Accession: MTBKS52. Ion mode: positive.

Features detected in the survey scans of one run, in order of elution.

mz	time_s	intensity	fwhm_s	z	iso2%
311.129	280	4.0e1	3	-	-
625.172	280	2.9e1	11	-	-
789.203	281	3.9e1	3	1	-
165.054	281	4.2e1	4	-	-
305.985	281	1.3e1	2	-	-
114.973	282	1.4e1	8	-	-
171.991	282	1.2e1	3	-	-
344.256	282	1.2e1	3	-	-
112.962	282	1.4e1	6	-	-
565.159	284	1.3e1	5	-	-
287.058	284	5.6e1	4	-	-
544.049	284	2.4e1	3	-	-
145.932	284	1.8e1	5	-	-
831.250	284	1.8e1	3	-	-
548.024	284	1.8e1	3	-	-
655.192	285	5.0e1	4	-	-
578.154	285	1.5e1	6	-	-
110.016	285	1.2e1	8	-	-
171.990	286	1.0e1	5	-	-
788.206	287	1.6e1	3	-	-
577.154	288	5.3e1	5	-	-
111.986	288	1.7e1	6	-	-
100.509	288	1.1e1	10	-	-
110.019	289	1.6e1	5	-	-
156.969	289	1.0e1	11	-	-
577.162	290	4.6e1	4	-	-
375.002	290	3.8e1	3	-	-
417.183	290	1.6e1	3	-	-
334.981	290	1.1e1	3	-	-
624.273	291	2.4e1	7	-	-
165.057	291	2.2e1	2	-	-
681.102	291	1.3e1	2	-	-
800.208	291	4.1e1	3	-	-
1654.371	291	3.7e1	3	1	-
428.069	291	3.6e1	3	-	-
744.201	291	3.6e1	4	-	-
815.202	291	3.2e1	3	-	-
800.428	291	2.2e1	2	-	-
143.957	291	1.3e1	6	-	-
833.216	292	3.8e1	3	-	-
813.172	292	3.0e1	2	1	-
799.186	292	2.4e1	4	-	-
1571.420	292	2.4e1	2	-	-
763.189	292	2.4e1	4	-	-
429.067	292	1.7e1	5	-	-
565.159	292	1.9e1	4	-	-
812.673	292	1.8e1	4	-	-
211.130	292	1.7e1	5	-	-
1594.362	293	4.2e1	5	-	-
413.064	293	4.1e1	4	2	-
797.663	293	2.8e1	3	-	-
778.870	293	1.1e1	3	-	-
648.078	293	3.5e1	4	-	-
770.200	293	3.3e1	4	-	-
649.083	293	3.2e1	3	-	-
414.066	293	1.7e1	3	-	-
111.983	293	1.7e1	4	-	-
385.131	294	5.3e1	3	-	-
171.996	294	1.5e1	6	-	-
128.950	295	4.3e1	9	-	-
186.959	295	3.3e1	11	-	-
463.120	295	2.6e1	4	-	-
159.963	295	1.1e1	6	-	-
141.959	296	3.3e1	15	-	-
515.157	297	5.6e1	4	-	-
154.989	297	1.4e1	5	-	-
115.966	298	1.5e1	8	-	-
582.154	298	1.1e1	6	-	-
580.177	298	5.4e1	4	-	-
355.120	299	3.2e1	3	-	-
845.183	299	1.7e1	3	-	-
112.960	299	1.7e1	7	-	-
111.983	299	2.1e1	10	-	-
596.169	301	2.3e1	6	-	-
141.962	301	3.8e1	14	-	-
531.153	301	1.2e1	2	-	-
671.188	302	3.6e1	5	-	-
493.137	302	3.0e1	4	-	-
569.316	302	3.8e1	3	2	-
734.126	302	2.7e1	3	-	-
331.086	302	2.5e1	2	-	-
655.194	303	2.5e1	4	-	-
169.978	303	1.2e1	7	-	-
331.080	303	1.8e1	4	-	-
708.096	304	1.0e1	3	-	-
599.136	306	2.4e1	2	-	-
114.973	306	1.1e1	4	-	-
127.039	307	1.3e1	3	-	-
112.958	307	1.2e1	6	-	-
177.055	307	1.1e1	4	-	-
565.159	307	1.0e1	4	-	-
743.214	308	1.0e1	4	-	-
802.223	309	5.2e1	3	-	-
186.959	310	4.1e1	27	-	-
110.021	310	1.3e1	4	-	-
128.953	311	5.4e1	28	-	-
111.986	311	2.1e1	12	-	-
799.176	311	3.8e1	3	-	-
799.161	312	2.6e1	6	-	-
112.961	312	1.4e1	5	-	-
